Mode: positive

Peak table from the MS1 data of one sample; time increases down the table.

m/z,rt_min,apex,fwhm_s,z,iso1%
481.464,15.14,1.3e1,4,-,-
500.506,15.14,1.2e1,3,-,-
453.776,15.14,4.3e1,5,-,-
138.980,15.14,4.1e1,10,-,-
608.593,15.14,3.0e1,3,-,-
506.480,15.14,2.9e1,13,-,-
101.965,15.14,1.8e1,6,-,-
610.632,15.15,2.5e1,9,-,-
644.606,15.15,2.3e1,7,-,-
546.505,15.15,2.1e1,3,-,-
647.619,15.15,2.0e1,6,-,-
535.504,15.15,1.9e1,13,-,-
601.549,15.15,1.7e1,5,-,-
111.278,15.15,1.6e1,9,-,-
641.132,15.15,1.4e1,3,-,-
550.539,15.16,4.4e1,5,-,-
101.010,15.16,4.3e1,37,-,-
496.488,15.16,3.6e1,11,-,-
622.619,15.16,3.0e1,4,-,-
146.982,15.16,2.4e1,3,-,-
485.296,15.16,2.0e1,4,-,-
670.620,15.16,1.3e1,5,-,-
468.435,15.17,2.9e1,3,-,-
638.648,15.17,2.2e1,8,-,-
650.660,15.17,2.2e1,5,-,-
137.967,15.17,1.9e1,19,-,-
539.536,15.17,1.7e1,7,-,-
154.961,15.17,1.3e1,5,-,-
142.990,15.18,4.5e1,41,-,-
616.568,15.18,3.0e1,5,-,-
113.966,15.18,3.0e1,8,-,-
630.608,15.18,2.2e1,7,-,-
617.589,15.18,1.7e1,4,-,-
631.591,15.18,1.4e1,4,-,-
165.990,15.19,4.4e1,12,-,-
522.499,15.19,4.2e1,5,-,-
578.574,15.19,3.9e1,13,-,-
554.570,15.19,3.9e1,3,-,-
496.475,15.19,3.8e1,5,-,-
114.016,15.19,3.5e1,36,-,-
494.464,15.19,3.5e1,4,-,-
602.560,15.19,3.1e1,3,-,-
596.612,15.19,2.6e1,6,-,-
652.661,15.19,1.7e1,5,-,-
581.579,15.19,1.5e1,4,-,-
561.502,15.19,1.5e1,5,-,-
224.992,15.19,1.3e1,3,-,-
566.569,15.20,3.4e1,10,-,-
183.960,15.20,1.4e1,4,-,-
524.518,15.20,4.3e1,6,-,-
662.659,15.20,2.3e1,4,-,-
668.605,15.20,1.5e1,10,-,-
356.820,15.20,9.1e0,4,-,-
508.484,15.21,4.3e1,3,-,-
564.553,15.21,3.9e1,5,-,-
644.618,15.21,2.6e1,9,-,-
676.670,15.21,2.4e1,4,-,-
551.535,15.21,2.4e1,4,-,-
537.518,15.21,2.3e1,4,-,-
314.285,15.21,2.3e1,3,-,-
103.954,15.21,1.7e1,4,-,-
451.794,15.21,1.5e1,3,-,-
429.322,15.21,1.2e1,5,-,-
684.643,15.21,1.2e1,5,-,-
560.521,15.22,3.3e1,8,-,-
611.628,15.22,2.0e1,4,-,-
678.674,15.22,1.8e1,5,-,-
659.599,15.22,1.6e1,5,-,-
156.992,15.23,2.4e1,11,-,-
646.617,15.23,2.3e1,6,-,-
485.284,15.23,2.3e1,6,-,-
572.513,15.23,2.1e1,4,-,-
113.515,15.23,1.8e1,8,-,-
124.965,15.23,1.6e1,14,-,-
369.295,15.23,1.5e1,4,-,-
125.969,15.23,1.3e1,5,-,-
453.783,15.24,3.9e1,4,-,-
146.978,15.24,3.5e1,4,-,-
509.479,15.24,2.0e1,3,-,-
495.470,15.24,1.5e1,4,-,-
476.427,15.24,9.7e0,5,-,-
522.508,15.25,4.0e1,6,-,-
467.280,15.25,3.2e1,6,-,-
618.586,15.25,2.8e1,5,-,-
494.475,15.25,2.4e1,6,3,104
523.515,15.25,2.3e1,7,-,-
621.614,15.25,2.2e1,5,-,-
100.957,15.25,2.0e1,5,-,-
525.527,15.25,1.8e1,4,-,-
569.589,15.25,1.6e1,4,-,-
688.642,15.25,1.3e1,4,-,-
441.326,15.25,1.3e1,5,-,-
629.594,15.25,1.3e1,3,-,-
592.574,15.25,4.3e1,6,-,-
562.531,15.25,3.5e1,4,-,-
498.506,15.25,2.9e1,7,-,-
646.634,15.25,2.7e1,6,-,-
648.644,15.25,2.7e1,4,-,-
539.528,15.25,2.6e1,6,-,-
528.539,15.25,2.0e1,4,-,-
103.960,15.25,1.8e1,4,-,-
561.531,15.25,1.7e1,6,-,-
102.128,15.25,1.2e1,16,-,-
534.502,15.26,4.2e1,11,-,-
616.582,15.26,3.2e1,7,-,-
494.459,15.26,2.9e1,6,-,-
241.887,15.26,2.7e1,5,-,-
652.650,15.26,2.3e1,7,-,-
607.603,15.26,1.9e1,6,-,-
165.991,15.27,4.7e1,15,-,-
632.613,15.27,3.3e1,16,-,-
338.343,15.27,2.5e1,4,-,-
609.589,15.27,1.3e1,4,-,-
546.507,15.28,3.4e1,6,-,-
480.450,15.28,2.5e1,19,-,-
678.684,15.28,2.4e1,5,-,-
504.454,15.28,1.8e1,8,-,-
111.278,15.28,1.6e1,5,-,-
102.508,15.28,1.4e1,13,-,-
100.960,15.29,3.0e1,7,-,-
101.968,15.29,1.7e1,13,-,-
109.517,15.29,1.2e1,3,-,-
170.098,15.29,9.1e0,4,-,-
101.508,15.30,5.3e1,36,-,-
564.545,15.30,4.9e1,4,-,-
566.553,15.30,4.8e1,5,-,-
524.526,15.30,3.8e1,3,-,-
593.580,15.30,2.6e1,4,-,-
601.550,15.30,2.0e1,5,-,-
497.481,15.30,1.8e1,4,-,-
715.179,15.30,1.6e1,5,-,-
622.630,15.31,3.9e1,5,-,-
690.698,15.31,1.5e1,5,-,-
540.555,15.31,3.8e1,4,-,-
146.982,15.31,3.2e1,12,-,-
544.490,15.31,2.3e1,8,-,-
547.488,15.31,1.8e1,6,-,-
478.430,15.31,1.4e1,5,-,-
215.894,15.31,1.3e1,4,-,-
550.530,15.32,5.5e1,5,-,-
552.547,15.32,4.7e1,9,-,-
630.586,15.32,2.7e1,3,-,-
467.269,15.32,1.9e1,5,-,-
470.463,15.32,1.8e1,4,-,-
530.467,15.32,1.7e1,4,-,-
665.682,15.32,1.5e1,6,-,-
364.335,15.32,9.1e0,4,-,-
506.467,15.33,2.8e1,10,-,-
658.626,15.33,2.5e1,13,-,-
577.557,15.33,2.5e1,4,-,-
113.964,15.33,1.8e1,5,-,-
465.261,15.33,1.7e1,4,-,-
611.614,15.33,1.5e1,6,-,-
494.815,15.34,2.8e1,9,-,-
286.906,15.34,2.6e1,8,-,-
603.566,15.34,2.1e1,8,-,-
527.526,15.34,2.0e1,6,-,-
141.955,15.35,3.9e1,5,-,-
453.793,15.35,3.5e1,5,-,-
624.647,15.35,3.1e1,3,-,-
561.518,15.35,2.3e1,7,-,-
413.281,15.35,1.6e1,4,-,-
519.472,15.35,1.4e1,4,-,-
512.522,15.36,2.8e1,4,-,-
648.638,15.36,2.6e1,4,-,-
136.023,15.36,1.9e1,7,-,-
570.501,15.36,1.6e1,6,-,-
575.534,15.36,2.9e1,3,-,-
244.884,15.36,2.1e1,7,-,-
533.460,15.36,1.8e1,3,-,-
507.463,15.36,1.5e1,6,-,-
285.903,15.36,1.2e1,5,-,-
256.914,15.37,2.6e1,14,-,-
625.652,15.37,2.2e1,5,-,-
492.455,15.37,1.8e1,5,-,-
102.129,15.37,1.1e1,5,-,-
482.465,15.38,3.1e1,8,-,-
630.592,15.38,3.1e1,4,-,-
539.529,15.38,3.0e1,8,-,-
672.645,15.38,2.9e1,5,-,-
542.574,15.38,1.6e1,5,-,-
522.509,15.39,4.5e1,4,-,-
510.502,15.39,4.0e1,8,-,-
546.499,15.39,3.6e1,14,-,-
551.526,15.39,3.6e1,3,-,-
498.500,15.39,3.3e1,10,-,-
628.581,15.39,3.0e1,2,-,-
553.550,15.39,2.8e1,13,-,-
314.282,15.39,1.5e1,6,-,-
541.189,15.40,2.7e1,4,-,-
156.991,15.40,2.4e1,11,-,-
241.888,15.40,2.2e1,6,-,-
158.971,15.40,1.9e1,4,-,-
728.693,15.40,1.2e1,4,-,-
534.494,15.41,5.1e1,6,-,-
582.591,15.41,4.1e1,5,-,-
676.661,15.41,2.7e1,6,-,-
635.630,15.41,2.7e1,3,-,-
484.488,15.41,2.6e1,4,-,-
674.656,15.41,2.3e1,8,-,-
528.541,15.41,2.0e1,4,-,-
663.657,15.41,1.5e1,4,-,-
284.913,15.42,4.5e1,10,-,-
648.652,15.42,3.7e1,3,-,-
600.550,15.42,2.9e1,4,-,-
715.191,15.42,2.3e1,10,-,-
656.604,15.42,2.1e1,4,-,-
521.475,15.42,1.8e1,4,-,-
618.598,15.42,4.0e1,11,-,-
138.979,15.42,3.7e1,14,-,-
537.515,15.42,2.7e1,12,-,-
547.488,15.42,1.6e1,4,-,-
526.530,15.43,4.4e1,18,-,-
607.597,15.43,3.2e1,6,-,-
623.627,15.43,2.8e1,13,-,-
518.470,15.43,2.5e1,15,-,-
569.584,15.43,1.9e1,5,-,-
112.964,15.43,1.1e1,6,-,-
540.556,15.44,4.5e1,4,-,-
658.631,15.44,3.5e1,4,-,-
596.609,15.44,3.4e1,5,-,-
563.526,15.44,2.7e1,9,-,-
357.260,15.44,1.8e1,3,-,-
514.523,15.44,1.7e1,6,-,-
531.466,15.44,1.3e1,2,-,-
522.500,15.45,4.2e1,4,-,-
167.989,15.45,2.2e1,7,-,-
575.526,15.45,2.2e1,8,-,-
102.126,15.45,1.4e1,4,-,-
207.021,15.45,1.3e1,3,-,-
125.974,15.45,1.1e1,5,-,-
592.585,15.46,4.6e1,12,-,-
520.490,15.46,3.9e1,5,-,-
626.655,15.46,1.8e1,5,-,-
665.436,15.46,7.1e0,4,-,-
508.480,15.47,4.2e1,7,1,52
512.511,15.47,4.0e1,9,-,-
496.483,15.47,3.5e1,4,-,-
638.647,15.47,3.4e1,5,-,-
692.709,15.47,1.7e1,4,-,-
507.269,15.47,4.6e1,7,-,-
686.670,15.47,2.1e1,3,-,-
617.577,15.47,2.0e1,5,-,-
601.543,15.47,1.8e1,4,-,-
534.502,15.48,4.2e1,9,-,-
565.548,15.48,4.2e1,9,-,-
553.546,15.48,3.7e1,3,-,-
563.542,15.48,3.4e1,6,-,-
413.267,15.48,1.7e1,4,-,-
371.290,15.48,1.6e1,6,-,-
665.680,15.48,1.5e1,6,-,-
105.959,15.48,1.0e1,5,-,-
685.644,15.49,1.4e1,5,-,-
524.521,15.50,4.3e1,3,-,-
646.613,15.50,4.0e1,7,-,-
610.628,15.50,3.6e1,5,-,-
498.497,15.50,2.8e1,3,-,-
546.492,15.50,2.8e1,4,-,-
630.598,15.50,2.7e1,7,-,-
103.957,15.50,2.2e1,3,-,-
541.550,15.50,2.1e1,3,-,-
497.485,15.50,1.4e1,5,-,-
124.963,15.50,1.2e1,3,-,-
662.651,15.51,3.3e1,4,-,-
110.018,15.51,3.2e1,10,-,-
401.296,15.51,2.3e1,8,-,-
286.904,15.51,2.2e1,8,-,-
542.542,15.51,2.2e1,3,-,-
500.516,15.51,2.0e1,4,-,-
504.456,15.51,1.8e1,2,-,-
336.322,15.51,1.5e1,4,-,-
102.508,15.51,1.3e1,7,-,-
616.583,15.52,4.6e1,5,-,-
453.781,15.52,3.7e1,6,-,-
506.474,15.52,2.8e1,6,-,-
182.192,15.52,2.5e1,7,-,-
716.710,15.52,1.4e1,4,-,-
522.503,15.53,4.8e1,4,-,-
596.617,15.53,3.8e1,4,-,-
577.555,15.53,3.5e1,4,-,-
561.517,15.53,2.2e1,2,-,-
380.338,15.53,1.5e1,4,-,-
483.469,15.53,1.4e1,11,-,-
178.989,15.53,1.0e1,4,-,-
228.197,15.53,8.9e0,3,-,-
526.421,15.53,7.1e0,4,-,-
637.634,15.53,3.3e1,3,-,-
660.633,15.53,3.0e1,9,-,-
146.981,15.53,2.9e1,11,-,-
692.667,15.53,2.0e1,3,-,-
487.371,15.53,1.8e1,4,-,-
710.632,15.53,1.1e1,4,-,-
606.590,15.54,5.2e1,7,-,-
520.494,15.54,4.3e1,4,-,-
521.475,15.54,1.9e1,4,-,-
113.515,15.54,1.1e1,3,-,-
716.183,15.54,1.1e1,4,-,-
624.639,15.55,4.5e1,14,-,-
582.593,15.55,3.8e1,6,-,-
165.989,15.55,3.7e1,4,-,-
539.538,15.55,3.5e1,14,-,-
614.571,15.55,3.4e1,4,-,-
603.556,15.55,3.0e1,5,-,-
661.658,15.55,2.6e1,4,-,-
656.590,15.55,2.5e1,6,-,-
241.886,15.55,1.6e1,4,-,-
479.440,15.55,1.0e1,5,-,-
568.583,15.56,5.1e1,8,-,-
574.534,15.56,4.1e1,10,-,-
650.659,15.56,3.8e1,13,-,-
644.615,15.56,3.7e1,13,-,-
575.534,15.56,2.6e1,4,-,-
117.961,15.56,2.1e1,12,-,-
687.659,15.56,2.1e1,2,-,-
584.509,15.56,1.6e1,5,-,-
531.461,15.56,1.6e1,4,-,-
482.463,15.57,3.2e1,5,-,-
635.619,15.57,3.0e1,8,-,-
286.908,15.57,2.3e1,5,-,-
558.502,15.57,2.3e1,10,-,-
928.236,15.57,9.1e0,3,-,-
607.591,15.58,3.0e1,6,-,-
674.663,15.58,2.5e1,7,-,-
399.310,15.58,2.0e1,6,-,-
689.672,15.58,1.4e1,3,-,-
724.668,15.58,1.1e1,7,-,-
523.509,15.58,3.0e1,4,-,-
509.489,15.58,2.4e1,12,-,-
700.669,15.58,2.0e1,5,-,-
380.348,15.58,1.2e1,4,-,-
115.966,15.59,4.8e1,12,-,-
512.520,15.59,4.0e1,6,-,-
551.524,15.59,3.2e1,6,-,-
569.589,15.59,2.4e1,4,-,-
136.020,15.59,2.0e1,4,-,-
137.963,15.59,1.1e1,3,-,-
110.518,15.59,9.1e0,4,-,-
510.498,15.60,5.2e1,18,-,-
632.610,15.60,4.8e1,14,-,-
507.274,15.60,3.8e1,6,-,-
595.599,15.60,3.1e1,6,-,-
114.015,15.60,2.4e1,4,-,-
627.552,15.60,1.3e1,3,-,-
541.427,15.60,1.0e1,5,-,-
650.650,15.61,4.4e1,5,-,-
245.881,15.61,4.3e1,5,-,-
141.958,15.61,3.9e1,3,-,-
579.566,15.61,3.5e1,15,-,-
617.576,15.61,2.8e1,4,-,-
522.503,15.62,5.2e1,8,-,-
223.988,15.62,4.8e1,13,-,-
634.634,15.62,4.1e1,6,-,-
605.584,15.62,2.8e1,11,-,-
544.475,15.62,2.3e1,7,-,-
715.209,15.62,1.7e1,4,-,-
714.672,15.62,1.6e1,3,-,-
691.703,15.62,1.5e1,6,-,-
422.312,15.62,1.4e1,4,-,-
493.467,15.62,1.1e1,4,-,-
559.503,15.62,1.1e1,3,-,-
620.615,15.63,5.5e1,4,-,-
540.547,15.63,5.5e1,12,1,45
407.340,15.63,4.8e1,4,-,-
588.551,15.63,4.7e1,23,-,-
560.509,15.63,3.9e1,6,-,-
508.482,15.63,3.7e1,5,-,-
549.518,15.63,3.6e1,10,-,-
103.955,15.63,2.3e1,5,-,-
545.483,15.63,1.3e1,3,-,-
577.553,15.64,3.9e1,4,-,-
101.508,15.64,3.4e1,15,-,-
494.466,15.64,3.0e1,9,-,-
518.479,15.64,1.9e1,6,-,-
573.504,15.64,1.9e1,3,-,-
519.467,15.64,1.8e1,4,-,-
548.516,15.64,5.5e1,29,-,-
526.532,15.64,4.7e1,11,1,46
619.596,15.64,3.4e1,20,-,-
511.507,15.64,2.3e1,7,-,-
585.507,15.64,1.9e1,6,-,-
101.965,15.64,1.7e1,8,-,-
714.672,15.64,1.6e1,3,-,-
454.435,15.64,1.0e1,3,-,-
722.720,15.64,9.1e0,4,-,-
582.588,15.65,4.2e1,4,-,-
563.532,15.65,3.1e1,5,-,-
597.612,15.65,2.7e1,5,-,-
688.674,15.65,2.7e1,11,-,-
700.662,15.65,2.6e1,6,-,-
690.689,15.65,2.5e1,12,-,-
102.129,15.65,1.7e1,9,-,-
692.706,15.65,1.7e1,7,-,-
313.907,15.65,1.2e1,9,-,-
672.642,15.66,2.6e1,10,-,-
670.633,15.66,2.4e1,5,-,-
484.473,15.66,2.3e1,7,-,-
244.893,15.66,2.0e1,5,-,-
696.656,15.66,1.6e1,4,-,-
494.816,15.66,1.6e1,3,-,-
673.662,15.66,1.2e1,4,-,-
